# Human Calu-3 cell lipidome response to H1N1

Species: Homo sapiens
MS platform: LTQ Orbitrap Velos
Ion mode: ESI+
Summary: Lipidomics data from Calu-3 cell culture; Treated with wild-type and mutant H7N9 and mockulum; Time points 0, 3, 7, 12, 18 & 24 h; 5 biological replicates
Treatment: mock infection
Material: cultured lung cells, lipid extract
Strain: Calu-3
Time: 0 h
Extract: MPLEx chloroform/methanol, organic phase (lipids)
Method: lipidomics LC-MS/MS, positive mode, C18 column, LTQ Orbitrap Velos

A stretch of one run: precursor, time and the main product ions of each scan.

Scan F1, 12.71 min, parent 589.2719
++++ (above 50% of base peak): 572.3467,570.8505,544.9982,529.1772,501.1627 | +++ (15-50%): 580.3536,571.4664,567.0917,559.4995,558.1943,554.3659,548.4314,546.2810,544.2709,531.3293,530.2102,492.1444,489.2093,485.4506,474.8752,459.1494,427.1600

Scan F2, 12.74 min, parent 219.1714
++++ (above 50% of base peak): 203.1992,201.1649,163.1112,145.1581 | +++ (15-50%): 178.0316,149.8102,129.0266 | ++ (4-15%): 177.0653,173.0955,161.2021,158.9107,140.9572,137.1242,125.0495,121.0824

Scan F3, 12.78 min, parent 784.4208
++++ (above 50% of base peak): 767.5365,741.4880,738.5558,732.3712,725.6593,715.3591,699.3816,697.6094,686.6293,306.1129 | +++ (15-50%): 772.4000,766.3981,762.5009,736.0435,726.7236,723.4122,679.6177,636.4596,533.5380,397.2717,222.0928,184.0240

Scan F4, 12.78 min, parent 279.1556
++++ (above 50% of base peak): 149.0212,109.0997,95.0843 | +++ (15-50%): 261.2175,243.2070,137.1304,135.1146,123.1152,121.0995 | ++ (4-15%): 223.1659,209.1504,195.1345,187.1445,179.1410,174.9962,161.1309,151.1453,149.1304,147.1151,133.0990,127.1099,113.0948

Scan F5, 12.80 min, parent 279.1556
++++ (above 50% of base peak): 261.2128,205.0518 | +++ (15-50%): 243.2363,148.9809 | ++ (4-15%): 235.2687,223.2265,221.1668,219.1154,209.2678,195.1287,181.0762,179.1408,167.0036,155.1259,151.0424,137.1235,121.1009 | + (below 4%): 262.0236,215.1405,133.0192,119.0378,102.9108

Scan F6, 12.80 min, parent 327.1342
++++ (above 50% of base peak): 105.0321 | ++ (4-15%): 205.0979,106.0353,98.9828 | + (below 4%): 266.9834,233.0325,231.1133,223.1079,174.9899,153.0675,129.0680,117.0682,105.0681,91.0530

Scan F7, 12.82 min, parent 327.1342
++++ (above 50% of base peak): 309.1198,250.9529,105.0172 | +++ (15-50%): 267.2097,205.1286 | ++ (4-15%): 299.1753,285.2086,249.1655,231.1734,223.1366,221.1115,207.1497,183.1086,175.0153,133.0957,106.0580 | + (below 4%): 291.2054,286.0573,281.2544,268.1321,253.0933,107.0556

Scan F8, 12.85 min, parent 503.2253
++++ (above 50% of base peak): 503.2244 | +++ (15-50%): 447.1629,217.0957 | ++ (4-15%): 353.1826 | + (below 4%): 391.1008,371.1925,315.1314,297.1208,241.0589,235.1060,165.0287,149.0340,135.1149

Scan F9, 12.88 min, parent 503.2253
++++ (above 50% of base peak): 447.2173 | ++ (4-15%): 485.2576,353.2764,217.0432

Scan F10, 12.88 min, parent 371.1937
++++ (above 50% of base peak): 315.1315 | +++ (15-50%): 371.1890 | ++ (4-15%): 259.0693,231.0748,195.0333,175.0131 | + (below 4%): 181.0235

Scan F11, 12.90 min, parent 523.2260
++++ (above 50% of base peak): 385.2863,108.0429 | +++ (15-50%): 338.2727,175.1167 | ++ (4-15%): 505.1006,481.1788,425.1035,412.0385,398.7525,341.2632,201.9010,195.0403,183.0315,170.8038,117.0677,106.0485

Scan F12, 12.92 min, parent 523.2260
++++ (above 50% of base peak): 505.1379,465.3040,338.2506 | +++ (15-50%): 481.1787,479.2026,385.3060 | ++ (4-15%): 514.7238,506.0427,495.9094,493.0745,491.4508,487.2970,464.3929,463.1488,461.2043,425.1984,422.3613,421.0616,337.2846,175.0293 | + (below 4%): 448.8926,291.3172

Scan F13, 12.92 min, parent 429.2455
++++ (above 50% of base peak): 208.9500,98.9829 | ++ (4-15%): 370.9562,359.0227,341.0131,318.9179,105.0322 | + (below 4%): 371.9538,361.9576,309.1230,149.0424

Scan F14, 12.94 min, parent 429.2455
++++ (above 50% of base peak): 318.8703 | ++ (4-15%): 411.2740,371.0849,340.9872,209.0152 | + (below 4%): 402.0817,319.6958,309.1325,307.0793

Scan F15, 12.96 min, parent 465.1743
++++ (above 50% of base peak): 433.1423,387.1666 | +++ (15-50%): 409.1355 | ++ (4-15%): 331.0932 | + (below 4%): 447.2918,433.8720,377.1351

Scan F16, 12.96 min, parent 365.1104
++++ (above 50% of base peak): 105.0321 | +++ (15-50%): 349.2947,347.2668,347.0931,325.3668,309.9369,203.0499,188.8313,150.0487,131.0820,117.0680

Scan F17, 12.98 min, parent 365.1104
++++ (above 50% of base peak): 347.2892 | +++ (15-50%): 321.0386,305.1031,245.1191 | ++ (4-15%): 323.0034,319.1813,307.1724,293.1609,291.1924,287.2870,280.1507,259.0556,249.1312,245.7292,234.2217,201.1389 | + (below 4%): 356.8336,335.2623,290.3292,267.2879,221.1335,165.1723

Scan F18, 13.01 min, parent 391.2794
++++ (above 50% of base peak): 279.0828,148.9289 | +++ (15-50%): 261.0876,166.9871,113.0948 | ++ (4-15%): 374.0862,373.2167,71.0694 | + (below 4%): 369.0469,334.8592,331.1153,329.2838

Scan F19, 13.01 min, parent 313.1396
++++ (above 50% of base peak): 193.0984,149.0213,105.0322,91.0531 | +++ (15-50%): 183.0990,129.0530,111.0426 | ++ (4-15%): 295.1442,283.0268,271.1611,257.0550,235.1074,217.0985,209.0927,207.1134,201.0428,145.0986,123.1153,117.0687,115.0528,101.0587,95.0842

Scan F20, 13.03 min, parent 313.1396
++++ (above 50% of base peak): 295.1196,205.0534,193.0791 | +++ (15-50%): 239.1566,235.1405,201.1097,183.1492,91.0563 | ++ (4-15%): 281.3308,271.3348,269.1111,267.2669,253.2177,219.0903,215.1531,209.0780,171.1261,157.1030,148.9657,105.0907 | + (below 4%): 249.1130,145.1705

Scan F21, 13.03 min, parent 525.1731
++++ (above 50% of base peak): 469.1110,337.0188 | +++ (15-50%): 413.0493 | ++ (4-15%): 239.0430,147.1149 | + (below 4%): 184.0703

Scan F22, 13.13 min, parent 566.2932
++++ (above 50% of base peak): 369.1776 | +++ (15-50%): 479.2045 | ++ (4-15%): 560.3156,504.1572,481.2221,447.1635,410.8465,402.0579,359.7215,305.3002,248.7618,234.1282,181.0233,142.9620,138.1450,104.1055

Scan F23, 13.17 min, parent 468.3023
++++ (above 50% of base peak): 450.3067,184.0121 | +++ (15-50%): 451.3624 | + (below 4%): 459.4057,408.0349

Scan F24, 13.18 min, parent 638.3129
++++ (above 50% of base peak): 142.1206 | +++ (15-50%): 582.2364,160.1309 | ++ (4-15%): 542.1116,526.1730,369.1746 | + (below 4%): 638.3140,544.1119,541.1055,407.7607,364.8179,178.0878

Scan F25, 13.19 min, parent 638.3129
++++ (above 50% of base peak): 479.2383 | +++ (15-50%): 620.3600,602.2849,160.0579 | ++ (4-15%): 621.3610,608.4321,600.2933,582.3036,580.2402,478.3278,465.3108,142.0462 | + (below 4%): 578.0876,576.4125,553.0778,550.9714,544.3533,542.1679,369.1739

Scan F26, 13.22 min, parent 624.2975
++++ (above 50% of base peak): 479.2142 | ++ (4-15%): 607.2393,606.3096,564.1235,465.1754,369.1959,146.0512 | + (below 4%): 592.4562,580.0804,543.1603,542.1981,510.2130,295.1310,221.0379

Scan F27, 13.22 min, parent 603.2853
++++ (above 50% of base peak): 287.2327,269.2223,155.0082 | +++ (15-50%): 361.2684,203.1764,189.1609,175.1455,133.0994,98.9829 | ++ (4-15%): 259.2383,245.2226,199.1450,185.1297,171.1141,161.1299,147.1147,135.1150,131.0838,121.0993,119.0839,109.0998,95.0843

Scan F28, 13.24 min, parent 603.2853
++++ (above 50% of base peak): 361.2953,287.2137,269.1938 | +++ (15-50%): 585.3666,545.4186,317.0295 | ++ (4-15%): 465.3884,441.2495,415.1452,343.2924,335.0696,259.1968,203.1874 | + (below 4%): 586.2991,543.0228,449.3324,299.1115,261.0270,189.1472,185.1470,155.0724

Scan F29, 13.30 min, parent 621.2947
++++ (above 50% of base peak): 604.3878,603.3069 | ++ (4-15%): 612.7665,605.4364,561.3131,560.4861,361.2489,282.9729 | + (below 4%): 586.2708,585.3403,568.7072,563.1437,504.2674,492.4719,479.1288,449.3993,441.1307,379.3572,269.1160,264.9692,261.1408,219.1500

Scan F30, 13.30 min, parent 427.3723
++++ (above 50% of base peak): 129.0529,111.0425 | +++ (15-50%): 101.0584 | ++ (4-15%): 269.2073,229.0972,147.0631,105.0317 | + (below 4%): 413.0384,410.3466,409.7610,318.8508,307.1500,167.0843,91.0527

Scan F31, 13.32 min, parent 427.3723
++++ (above 50% of base peak): 269.1315 | +++ (15-50%): 287.1455 | ++ (4-15%): 410.1956,409.0876,129.0109 | + (below 4%): 367.0586,315.2572,307.0729,141.1429,111.0589

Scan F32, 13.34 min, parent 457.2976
++++ (above 50% of base peak): 439.1971,399.2242 | +++ (15-50%): 448.4066,440.3622,397.3188,337.2165 | ++ (4-15%): 438.0118,435.2879,429.4379,427.1868,425.3738,416.3081,413.1207,408.2388,383.3363,380.4170,372.1450,361.2724,297.6901,284.9621,239.1661,193.1517

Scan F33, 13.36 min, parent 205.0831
++++ (above 50% of base peak): 163.8993,149.0690,144.9650 | +++ (15-50%): 187.1213,147.0937 | ++ (4-15%): 188.1786,181.9421,177.1190,173.2008,163.0544,159.1809 | + (below 4%): 169.1447,161.1591,131.0632

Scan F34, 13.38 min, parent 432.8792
++++ (above 50% of base peak): 322.8501,320.8542 | ++ (4-15%): 415.2413,414.2462,377.0879,318.8526,210.8935,208.9160 | + (below 4%): 322.1894,295.1463

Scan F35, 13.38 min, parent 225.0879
++++ (above 50% of base peak): 105.0321 | +++ (15-50%): 225.0876 | ++ (4-15%): 147.0419

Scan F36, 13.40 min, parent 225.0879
++++ (above 50% of base peak): 104.9922 | +++ (15-50%): 207.0958 | ++ (4-15%): 189.1646,179.1310,169.0794 | + (below 4%): 209.0751,208.1263,165.1709,111.1177

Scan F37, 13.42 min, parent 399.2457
++++ (above 50% of base peak): 199.0699 | +++ (15-50%): 299.1574,143.0083 | ++ (4-15%): 124.9981,101.0947,98.9828 | + (below 4%): 243.0955,225.0856

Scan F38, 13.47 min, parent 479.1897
++++ (above 50% of base peak): 369.1375 | +++ (15-50%): 447.2229,423.1016 | + (below 4%): 461.2014,391.2627,339.2315

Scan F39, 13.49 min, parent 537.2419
++++ (above 50% of base peak): 520.1641,479.2363 | +++ (15-50%): 519.2746,504.1512,313.3327 | ++ (4-15%): 515.3443,501.3952,478.3106,477.1937,399.2820,282.1174,281.1745 | + (below 4%): 529.6281,527.3534,520.8976,507.4034,503.3857,494.2840,491.0720,449.8160,403.1221,235.1399

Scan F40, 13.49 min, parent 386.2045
++++ (above 50% of base peak): 313.1152,215.1396 | +++ (15-50%): 159.0780 | ++ (4-15%): 308.1326,257.0529,187.1093 | + (below 4%): 187.1443,175.1093,105.0320

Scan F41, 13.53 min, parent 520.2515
++++ (above 50% of base peak): 503.2944 | +++ (15-50%): 502.1799 | ++ (4-15%): 511.8923,504.2644,492.9236,490.4274,484.1316,475.2869,461.8591,461.0279,460.0889,384.0547,366.2600,183.9806 | + (below 4%): 491.1657,478.4478,476.2760,456.9930,440.7643,415.3780,399.1698,186.0354

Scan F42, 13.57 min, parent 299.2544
++++ (above 50% of base peak): 227.9221,199.0696,105.0323 | +++ (15-50%): 282.1388,281.1878,281.1273,253.1904,239.1264,221.0921,203.0827,143.0080,129.0526,111.0424,101.0951 | ++ (4-15%): 221.9115,212.7732,211.1438,130.1272,107.0183,101.0591

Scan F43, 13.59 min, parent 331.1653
++++ (above 50% of base peak): 271.2422,175.0130,117.0681,107.0477,98.9829 | +++ (15-50%): 275.0645,231.0746,203.1027,176.9860,148.0943,133.0630,108.0431 | ++ (4-15%): 313.2075,303.2236,295.1479,267.9391,210.0966,131.0880,130.0845,105.0328,91.0527

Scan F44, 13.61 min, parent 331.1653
++++ (above 50% of base peak): 313.1974,295.1013 | +++ (15-50%): 271.2923 | ++ (4-15%): 314.1397,255.0801,253.0081,211.1462,207.1692,133.1375,117.0247 | + (below 4%): 325.1133,295.9746,287.1172,285.2253,210.0527,177.0162

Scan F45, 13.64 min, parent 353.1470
++++ (above 50% of base peak): 353.1453,270.2387,105.0321 | +++ (15-50%): 271.2423,233.0920,131.0475,130.0845,106.0354 | ++ (4-15%): 282.1561,279.0956,229.9195,221.0718,205.0972,123.0461,117.0683,109.1002,103.0530,95.0846,91.0531 | + (below 4%): 335.1902,215.0840,123.1156

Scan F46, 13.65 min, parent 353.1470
++++ (above 50% of base peak): 335.3087,233.1034 | +++ (15-50%): 336.2660,334.6790,321.1323,317.2348,293.1345,279.1483,104.9947 | ++ (4-15%): 311.9751,311.1724,307.2310,297.1600,275.0871,271.2868,251.1373,249.1936,239.0218,231.1458,225.1274,221.0305,207.0832

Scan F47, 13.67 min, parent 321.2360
++++ (above 50% of base peak): 303.1442 | +++ (15-50%): 304.1872,289.1942,279.0591,261.1510,243.0582,217.0779,210.9942 | ++ (4-15%): 311.8275,305.9297,293.0996,285.1823,267.2785,265.1170,219.1180,209.0167,207.1862,178.9191,156.9991,148.9880,125.1256,104.0312

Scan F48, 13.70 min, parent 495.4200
++++ (above 50% of base peak): 439.1218,369.1770 | +++ (15-50%): 313.1153 | ++ (4-15%): 437.3677,420.3407,402.3302,385.3035,283.1048,209.0545,195.0392,181.0232,179.0442,127.0137 | + (below 4%): 383.0597,339.1671,257.0555,227.0414

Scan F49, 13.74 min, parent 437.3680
++++ (above 50% of base peak): 420.3018,419.3639,402.3388 | ++ (4-15%): 384.3508,367.3340,324.8615,322.9122 | + (below 4%): 403.3782,385.3952

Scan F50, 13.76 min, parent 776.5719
++++ (above 50% of base peak): 759.5890,591.5657 | +++ (15-50%): 758.7516,750.3710,749.1459,733.9788,732.3240,701.8337,592.8087,588.4463,493.2487,222.1158 | ++ (4-15%): 720.4885,696.3877,687.2637,684.4382,519.3020,514.3806,441.3802,393.1199,279.1842,185.1938

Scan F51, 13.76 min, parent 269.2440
++++ (above 50% of base peak): 229.9202 | +++ (15-50%): 239.9156,123.1152,109.0997,100.9871,98.9829 | ++ (4-15%): 254.1221,251.1966,233.2230,211.9093,191.1764,177.1613,163.1458,151.1458,149.1303,137.1306,135.1148,127.1099,121.0995,111.1153,97.1000,95.0843

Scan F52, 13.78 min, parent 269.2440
++++ (above 50% of base peak): 251.1379,233.1526,213.0454 | +++ (15-50%): 212.0618,137.0429,127.0149,123.0393,109.0610 | ++ (4-15%): 225.0458,211.0740,207.1373,191.1929,177.0597,165.1555,163.1393,157.0536,156.0280,155.0796 | + (below 4%): 205.1835,151.1337,149.1931,99.1033

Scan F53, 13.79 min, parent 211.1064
++++ (above 50% of base peak): 140.9889,138.9907,98.9829,91.0531 | +++ (15-50%): 211.1069,193.1557,193.1204,189.8778,183.0774,168.1357,137.1055,123.1151,122.9785,120.9805,109.0998 | ++ (4-15%): 171.8679,165.1613,155.0834,151.1099,150.9841,147.1147,95.0843

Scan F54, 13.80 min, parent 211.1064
++++ (above 50% of base peak): 155.0360 | +++ (15-50%): 193.1093,99.0205 | ++ (4-15%): 175.1652,165.0979,153.0956 | + (below 4%): 169.0773,151.0753,149.0841,147.1395,137.1803,109.0425

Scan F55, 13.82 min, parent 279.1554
++++ (above 50% of base peak): 149.0213 | + (below 4%): 261.2160,109.0996,95.0842

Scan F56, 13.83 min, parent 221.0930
++++ (above 50% of base peak): 221.0928 | +++ (15-50%): 143.0835 | ++ (4-15%): 193.0983,91.0531 | + (below 4%): 203.0825,179.0827,178.0751,143.0477,128.0603,115.0527,105.0685,105.0322

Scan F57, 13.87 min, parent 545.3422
++++ (above 50% of base peak): 527.2416 | +++ (15-50%): 535.9775,528.2371,522.8772,515.2617,503.1913,500.7393,487.5199,485.5852,484.7799,469.2644,460.9049,458.3128,440.2189 | ++ (4-15%): 529.0081,509.1424,504.8967,502.1640,489.1785,463.1552,460.1683,381.3682

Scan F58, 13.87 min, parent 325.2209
++++ (above 50% of base peak): 205.0981,117.0683,105.0322 | +++ (15-50%): 307.1439,265.9846,247.1084,229.0977,105.0684,91.0531 | ++ (4-15%): 265.0004,234.1004,233.1611,233.0936,223.9750,221.0927,219.1132,219.0773,215.0823,207.0775,193.0984,131.0836,121.0632

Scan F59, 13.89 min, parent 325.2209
++++ (above 50% of base peak): 307.1251,205.0999 | +++ (15-50%): 229.1419,219.1145 | ++ (4-15%): 279.2441,265.0970,247.1232,221.0858,117.1385,105.1111 | + (below 4%): 308.1333,295.2708,289.2382,281.0068,233.1842,215.1020,197.1761,151.1446,121.0926

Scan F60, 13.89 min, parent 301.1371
++++ (above 50% of base peak): 301.1368 | ++ (4-15%): 283.2017,273.2172,255.2071,245.0746,240.2288,187.1090,163.1095 | + (below 4%): 257.1855,245.2227,245.1499,241.1920,229.9199,227.1402,217.1555,205.0974,199.1453,185.1296,173.1298,149.0939,135.1150,109.0999
